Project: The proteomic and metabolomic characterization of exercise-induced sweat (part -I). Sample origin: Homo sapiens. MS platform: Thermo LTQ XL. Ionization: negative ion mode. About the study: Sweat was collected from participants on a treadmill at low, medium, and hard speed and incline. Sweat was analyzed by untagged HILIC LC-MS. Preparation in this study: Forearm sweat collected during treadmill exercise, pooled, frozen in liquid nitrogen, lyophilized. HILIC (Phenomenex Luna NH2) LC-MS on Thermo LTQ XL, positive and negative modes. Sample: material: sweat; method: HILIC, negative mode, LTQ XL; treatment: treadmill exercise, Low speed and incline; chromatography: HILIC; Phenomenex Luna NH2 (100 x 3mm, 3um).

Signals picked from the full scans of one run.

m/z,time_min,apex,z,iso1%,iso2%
137.041,6.61,1.5e6,-,-,-
132.031,6.61,4.1e5,-,-,-
136.039,6.61,4.6e4,-,-,-
297.070,6.63,2.2e4,-,-,-
186.809,6.66,3.2e4,-,-,-
104.036,6.67,4.5e4,-,-,-
166.015,6.67,3.3e4,-,-,-
129.056,6.67,2.6e4,-,-,-
121.029,6.68,2.4e4,-,-,-
135.030,6.72,4.5e4,-,-,-
194.928,6.74,1.0e5,-,-,-
129.056,6.74,2.7e4,-,-,-
104.036,6.77,4.2e4,-,-,-
121.030,6.77,3.1e4,-,-,-
100.961,6.77,2.4e4,-,-,-
129.056,6.84,3.3e4,-,-,-
100.961,6.85,1.8e4,-,-,-
121.030,6.86,2.5e4,-,-,-
186.819,6.86,2.2e4,-,-,-
186.815,6.90,2.8e4,-,-,-
135.030,6.94,2.9e4,-,-,-
186.801,6.97,3.0e4,-,-,-
129.056,6.98,2.2e4,-,-,-
135.030,6.99,3.3e4,-,-,-
166.015,7.02,2.2e4,-,-,-
129.056,7.10,2.4e4,-,-,-
121.030,7.12,2.9e4,-,-,-
186.793,7.20,2.7e4,-,-,-
104.036,7.21,2.5e4,-,-,-
229.119,7.21,3.3e5,-,-,-
182.108,7.22,3.7e4,-,-,-
183.113,7.22,6.5e5,-,-,-
129.056,7.22,2.9e4,-,-,-
173.105,7.22,1.6e5,-,-,-
219.111,7.22,7.9e4,-,-,-
247.031,7.23,3.3e5,-,-,-
124.020,7.24,3.8e4,-,-,-
104.036,7.25,3.3e4,-,-,-
135.030,7.28,3.6e4,-,-,-
186.810,7.28,2.8e4,-,-,-
100.961,7.31,1.4e4,-,-,-
186.797,7.32,3.1e4,-,-,-
121.030,7.37,3.2e4,-,-,-
135.030,7.38,3.0e4,-,-,-
186.813,7.43,2.4e4,-,-,-
121.030,7.44,2.6e4,-,-,-
135.031,7.46,3.6e4,-,-,-
129.056,7.46,2.8e4,-,-,-
137.009,7.47,3.0e4,-,-,-
104.036,7.52,6.1e4,-,-,-
186.809,7.54,2.8e4,-,-,-
121.030,7.56,3.8e4,-,-,-
186.815,7.58,2.3e4,-,-,-
186.787,7.58,1.8e4,-,-,-
129.056,7.63,3.0e4,-,-,-
186.810,7.73,2.7e4,-,-,-
135.030,7.76,2.9e4,-,-,-
129.056,7.77,2.4e4,-,-,-
100.961,7.78,2.3e4,-,-,-
129.056,7.81,2.2e4,-,-,-
135.030,7.85,3.0e4,-,-,-
121.030,7.87,2.7e4,-,-,-
104.036,7.87,4.6e4,-,-,-
129.056,7.92,2.9e4,-,-,-
121.030,7.94,2.5e4,-,-,-
129.056,7.99,3.0e4,-,-,-
121.030,7.99,2.3e4,-,-,-
186.807,8.00,2.5e4,-,-,-
100.961,8.03,2.5e4,-,-,-
135.030,8.05,2.6e4,-,-,-
121.030,8.09,2.6e4,-,-,-
109.041,8.10,2.0e4,-,-,-
186.807,8.11,2.4e4,-,-,-
186.813,8.16,2.7e4,-,-,-
121.030,8.19,2.1e4,-,-,-
129.056,8.20,3.1e4,-,-,-
135.030,8.22,3.1e4,-,-,-
158.979,8.26,8.7e4,-,-,-
104.036,8.27,3.4e4,-,-,-
121.030,8.27,2.4e4,-,-,-
129.056,8.31,2.6e4,-,-,-
121.030,8.33,2.4e4,-,-,-
104.036,8.34,2.2e4,-,-,-
129.056,8.36,2.8e4,-,-,-
186.813,8.36,2.2e4,-,-,-
100.962,8.41,2.2e4,-,-,-
186.800,8.41,2.6e4,-,-,-
104.035,8.42,2.7e4,-,-,-
135.031,8.49,2.6e4,-,-,-
121.030,8.51,3.8e4,-,-,-
109.041,8.57,2.4e4,-,-,-
135.030,8.62,3.1e4,-,-,-
104.036,8.64,1.9e4,-,-,-
121.030,8.65,2.9e4,-,-,-
129.056,8.65,2.7e4,-,-,-
109.041,8.77,2.2e4,-,-,-
186.817,8.83,2.2e4,-,-,-
129.056,8.86,2.6e4,-,-,-
136.052,8.87,2.3e4,-,-,-
104.036,8.88,2.3e4,-,-,-
158.979,8.92,1.8e4,-,-,-
129.056,9.00,2.8e4,-,-,-
135.030,9.02,3.2e4,-,-,-
109.041,9.06,1.9e4,-,-,-
186.812,9.12,2.3e4,-,-,-
121.030,9.13,2.7e4,-,-,-
129.056,9.16,2.1e4,-,-,-
186.798,9.16,2.7e4,-,-,-
135.030,9.19,3.2e4,-,-,-
109.041,9.20,2.6e4,-,-,-
136.051,9.24,2.3e4,-,-,-
121.030,9.25,2.9e4,-,-,-
129.056,9.31,2.6e4,-,-,-
186.816,9.32,2.2e4,-,-,-
109.041,9.34,2.3e4,-,-,-
107.026,9.34,1.6e4,-,-,-
136.052,9.35,1.8e4,-,-,-
186.811,9.41,2.3e4,-,-,-
136.052,9.43,3.1e4,-,-,-
121.030,9.44,2.9e4,-,-,-
109.041,9.44,2.9e4,-,-,-
137.010,9.47,2.0e4,-,-,-
128.053,9.49,2.1e4,-,-,-
121.030,9.52,2.9e4,-,-,-
135.030,9.53,2.9e4,-,-,-
186.813,9.54,2.1e4,-,-,-
107.045,9.55,2.1e4,-,-,-
135.030,9.56,3.3e4,-,-,-
109.041,9.59,2.9e4,-,-,-
135.031,9.61,2.1e4,-,-,-
135.031,9.69,2.7e4,-,-,-
137.009,9.70,1.9e4,-,-,-
135.030,9.74,2.7e4,-,-,-
107.045,9.74,1.8e4,-,-,-
121.030,9.75,3.3e4,-,-,-
129.056,9.75,2.5e4,-,-,-
136.052,9.76,2.5e4,-,-,-
107.026,9.76,2.0e4,-,-,-
135.030,9.80,2.4e4,-,-,-
186.801,9.84,3.2e4,-,-,-
135.030,9.86,2.8e4,-,-,-
109.041,9.89,3.6e4,-,-,-
121.030,9.92,3.1e4,-,-,-
136.052,9.94,2.2e4,-,-,-
136.052,10.00,2.2e4,-,-,-
109.041,10.00,2.6e4,-,-,-
121.030,10.00,3.2e4,-,-,-
107.045,10.00,2.4e4,-,-,-
135.030,10.04,3.1e4,-,-,-
129.056,10.04,2.0e4,-,-,-
186.799,10.05,1.5e4,-,-,-
129.056,10.12,2.2e4,-,-,-
135.031,10.15,2.3e4,-,-,-
134.036,10.16,2.2e4,-,-,-
107.026,10.20,2.6e4,-,-,-
136.052,10.23,3.2e4,-,-,-
135.030,10.23,2.2e4,-,-,-
186.827,10.27,2.1e4,-,-,-
174.957,10.31,2.1e4,-,-,-
129.056,10.33,2.2e4,-,-,-
120.057,10.34,1.4e4,-,-,-
107.045,10.39,2.9e4,-,-,-
186.814,10.39,2.2e4,-,-,-
120.057,10.40,2.1e4,-,-,-
186.783,10.41,1.5e4,-,-,-
129.056,10.42,2.4e4,-,-,-
135.030,10.45,2.7e4,-,-,-
134.036,10.45,2.2e4,-,-,-
111.021,10.47,1.8e4,-,-,-
129.056,10.53,2.4e4,-,-,-
128.054,10.54,1.9e4,-,-,-
114.020,10.58,1.8e4,-,-,-
122.037,10.59,2.4e4,-,-,-
108.020,10.60,2.0e4,-,-,-
135.031,10.60,2.7e4,-,-,-
114.020,10.63,2.1e4,-,-,-
128.054,10.65,2.1e4,-,-,-
129.056,10.66,2.0e4,-,-,-
135.031,10.67,2.2e4,-,-,-
166.014,10.70,1.7e4,-,-,-
135.030,10.71,2.7e4,-,-,-
107.025,10.73,4.6e4,-,-,-
145.053,10.73,2.4e4,-,-,-
136.052,10.74,4.8e4,-,-,-
114.020,10.75,2.0e4,-,-,-
106.042,10.75,7.3e5,-,-,-
109.041,10.75,6.5e4,-,-,-
125.036,10.75,2.7e4,-,-,-
111.020,10.75,2.4e4,-,-,-
122.037,10.75,2.9e4,-,-,-
148.052,10.77,2.3e4,-,-,-
178.949,10.78,3.0e4,-,-,-
304.914,10.79,5.6e4,-,-,-
174.957,10.80,1.4e6,-,-,-
175.960,10.82,4.8e4,-,-,-
146.962,10.83,6.7e4,-,-,-
130.967,10.83,3.7e4,-,-,-
134.037,10.83,3.5e4,-,-,-
114.020,10.83,2.4e4,-,-,-
111.020,10.83,1.7e4,-,-,-
114.020,10.87,2.8e4,-,-,-
145.052,10.87,2.5e4,-,-,-
120.058,10.88,2.1e4,-,-,-
129.056,10.91,2.4e4,-,-,-
178.949,10.94,1.8e4,-,-,-
114.020,10.95,1.9e4,-,-,-
122.036,10.97,2.6e4,-,-,-
111.021,10.99,2.4e4,-,-,-
135.031,11.01,2.3e4,-,-,-
108.021,11.01,1.7e4,-,-,-
122.037,11.02,2.4e4,-,-,-
125.036,11.02,1.7e4,-,-,-
186.802,11.02,2.6e4,-,-,-
304.915,11.02,1.6e4,-,-,-
110.037,11.03,1.7e4,-,-,-
121.030,11.04,3.2e4,-,-,-
120.057,11.06,2.4e4,-,-,-
114.020,11.08,2.2e4,-,-,-
145.053,11.08,2.1e4,-,-,-
108.021,11.08,2.0e4,-,-,-
122.037,11.12,2.5e4,-,-,-
114.020,11.13,3.1e4,-,-,-
111.021,11.17,2.1e4,-,-,-
145.052,11.19,2.9e4,-,-,-
137.010,11.20,1.8e4,-,-,-
120.057,11.22,2.1e4,-,-,-
186.827,11.22,2.1e4,-,-,-
129.056,11.23,2.0e4,-,-,-
138.068,11.23,1.4e4,-,-,-
121.030,11.26,3.2e4,-,-,-
114.020,11.28,3.5e4,-,-,-
125.036,11.28,1.5e4,-,-,-
135.031,11.29,2.2e4,-,-,-
128.053,11.31,1.5e4,-,-,-
122.037,11.31,2.8e4,-,-,-
145.052,11.31,2.7e4,-,-,-
129.056,11.34,2.2e4,-,-,-
186.805,11.36,2.5e4,-,-,-
134.036,11.36,3.4e4,-,-,-
123.020,11.37,1.9e4,-,-,-
120.057,11.39,2.1e4,-,-,-
186.814,11.42,2.7e4,-,-,-
111.020,11.43,2.8e4,-,-,-
125.036,11.43,1.9e4,-,-,-
129.056,11.45,2.0e4,-,-,-
120.057,11.50,1.7e4,-,-,-
128.960,11.53,4.5e4,-,-,-
135.031,11.53,2.8e4,-,-,-
108.021,11.53,1.7e4,-,-,-
123.020,11.54,1.5e4,-,-,-
114.020,11.55,3.0e4,-,-,-
122.037,11.55,2.8e4,-,-,-
134.036,11.57,2.5e4,-,-,-
110.037,11.59,1.6e4,-,-,-
120.057,11.60,2.0e4,-,-,-
129.056,11.61,2.1e4,-,-,-
107.045,11.61,4.3e4,-,-,-
125.036,11.61,1.8e4,-,-,-
145.052,11.65,2.2e4,-,-,-
129.056,11.65,1.8e4,-,-,-
186.806,11.68,3.2e4,-,-,-
114.020,11.68,3.0e4,-,-,-
129.056,11.69,1.8e4,-,-,-
145.053,11.70,1.9e4,-,-,-
134.037,11.74,2.3e4,-,-,-
107.045,11.77,2.3e4,-,-,-
145.052,11.79,2.0e4,-,-,-
186.798,11.79,2.5e4,-,-,-
128.053,11.79,1.7e4,-,-,-
135.031,11.79,2.0e4,-,-,-
121.030,11.83,3.4e4,-,-,-
134.036,11.84,2.8e4,-,-,-
186.785,11.87,1.5e4,-,-,-
135.031,11.88,2.1e4,-,-,-
107.026,11.89,2.2e4,-,-,-
107.045,11.91,2.0e4,-,-,-
186.799,11.96,1.9e4,-,-,-
186.825,12.00,1.5e4,-,-,-
100.961,12.02,2.3e4,-,-,-
186.805,12.02,2.3e4,-,-,-
107.025,12.04,2.2e4,-,-,-
100.961,12.08,2.1e4,-,-,-
136.052,12.12,2.5e4,-,-,-
174.956,12.13,2.3e4,-,-,-
186.808,12.14,2.6e4,-,-,-
135.030,12.20,2.6e4,-,-,-
136.053,12.22,1.5e4,-,-,-
140.987,12.23,2.1e4,-,-,-
135.031,12.25,2.2e4,-,-,-
100.962,12.25,2.1e4,-,-,-
115.040,12.31,1.5e4,-,-,-
128.054,12.31,1.7e4,-,-,-
109.041,12.37,2.9e4,-,-,-
100.962,12.38,2.0e4,-,-,-
135.030,12.40,2.4e4,-,-,-
109.041,12.43,2.2e4,-,-,-
129.056,12.46,3.3e4,-,-,-
135.030,12.49,2.8e4,-,-,-
140.987,12.49,2.5e4,-,-,-
186.782,12.54,2.0e4,-,-,-
135.030,12.55,2.0e4,-,-,-
186.813,12.58,2.0e4,-,-,-
186.824,12.61,1.6e4,-,-,-
186.806,12.66,2.6e4,-,-,-
129.056,12.74,3.2e4,-,-,-
135.031,12.78,2.5e4,-,-,-
121.030,12.80,3.4e4,-,-,-
186.799,12.85,2.5e4,-,-,-
140.987,12.88,2.7e4,-,-,-
128.960,12.93,2.6e4,-,-,-
186.795,12.93,2.5e4,-,-,-
140.987,12.96,2.7e4,-,-,-
135.030,12.99,3.0e4,-,-,-
186.803,13.06,2.4e4,-,-,-
128.960,13.07,1.8e4,-,-,-
135.030,13.11,2.9e4,-,-,-
186.806,13.13,2.8e4,-,-,-
128.960,13.14,2.1e4,-,-,-
128.960,13.24,2.1e4,-,-,-
135.030,13.24,2.7e4,-,-,-
186.821,13.25,2.3e4,-,-,-
140.987,13.26,3.0e4,-,-,-
129.056,13.26,3.3e4,-,-,-
121.030,13.27,3.6e4,-,-,-
115.041,13.30,1.9e4,-,-,-
186.813,13.30,3.3e4,-,-,-
128.960,13.33,2.6e4,-,-,-
135.031,13.35,2.4e4,-,-,-
121.030,13.37,3.0e4,-,-,-
129.057,13.37,2.8e4,-,-,-
186.796,13.37,2.9e4,-,-,-
135.030,13.41,3.5e4,-,-,-
186.809,13.42,2.7e4,-,-,-
140.987,13.44,3.3e4,-,-,-
121.030,13.51,2.4e4,-,-,-
128.960,13.52,3.4e4,-,-,-
135.030,13.55,2.9e4,-,-,-
140.986,13.55,2.3e4,-,-,-
100.961,13.62,7.4e4,-,-,-
121.030,13.64,2.8e4,-,-,-
128.960,13.67,3.0e4,-,-,-
140.986,13.68,2.2e4,-,-,-
186.806,13.69,3.3e4,-,-,-
135.030,13.69,3.1e4,-,-,-
128.960,13.70,2.3e4,-,-,-
121.030,13.73,2.7e4,-,-,-
115.040,13.74,2.0e4,-,-,-
186.809,13.77,2.5e4,-,-,-
128.960,13.83,2.1e4,-,-,-
186.807,13.83,2.6e4,-,-,-
121.030,13.86,2.6e4,-,-,-
186.801,13.87,4.1e4,-,-,-
186.814,13.88,2.7e4,-,-,-
135.030,13.93,3.2e4,-,-,-
140.986,13.96,2.6e4,-,-,-
128.960,13.96,2.4e4,-,-,-
249.038,13.96,1.8e4,-,-,-
186.791,13.98,4.8e4,-,-,-
129.056,13.98,4.8e4,-,-,-
186.825,13.98,3.9e4,-,-,-
128.960,14.02,2.4e4,-,-,-
257.070,14.03,3.7e4,-,-,-
121.030,14.10,2.8e4,-,-,-
121.030,14.15,2.6e4,-,-,-
257.070,14.21,3.9e4,-,-,-
121.030,14.21,2.4e4,-,-,-
186.805,14.28,3.0e4,-,-,-
135.030,14.28,2.7e4,-,-,-
121.030,14.30,3.1e4,-,-,-
257.071,14.34,4.3e4,-,-,-
186.806,14.37,2.6e4,-,-,-
166.015,14.38,1.8e4,-,-,-
135.031,14.39,3.0e4,-,-,-
257.070,14.42,3.8e4,-,-,-
186.803,14.45,2.8e4,-,-,-
128.960,14.56,2.6e4,-,-,-
186.804,14.57,4.0e4,-,-,-
128.960,14.65,2.6e4,-,-,-
257.070,14.66,3.5e4,-,-,-
257.070,14.68,4.1e4,-,-,-
247.042,14.75,2.3e4,-,-,-
121.030,14.76,3.0e4,-,-,-
186.808,14.78,2.7e4,-,-,-
135.031,14.79,2.6e4,-,-,-
186.806,14.86,3.1e4,-,-,-
135.031,14.86,2.6e4,-,-,-
121.029,14.91,2.9e4,-,-,-
129.056,14.92,4.3e4,-,-,-
115.041,14.94,1.7e4,-,-,-
135.030,15.07,2.4e4,-,-,-
186.795,15.09,2.7e4,-,-,-
247.041,15.15,2.7e4,-,-,-
135.031,15.17,2.6e4,-,-,-
121.030,15.17,2.2e4,-,-,-
128.960,15.24,2.2e4,-,-,-
186.803,15.25,2.2e4,-,-,-
135.031,15.25,2.9e4,-,-,-
186.810,15.30,3.0e4,-,-,-
193.054,15.30,2.3e4,-,-,-
135.031,15.32,2.5e4,-,-,-
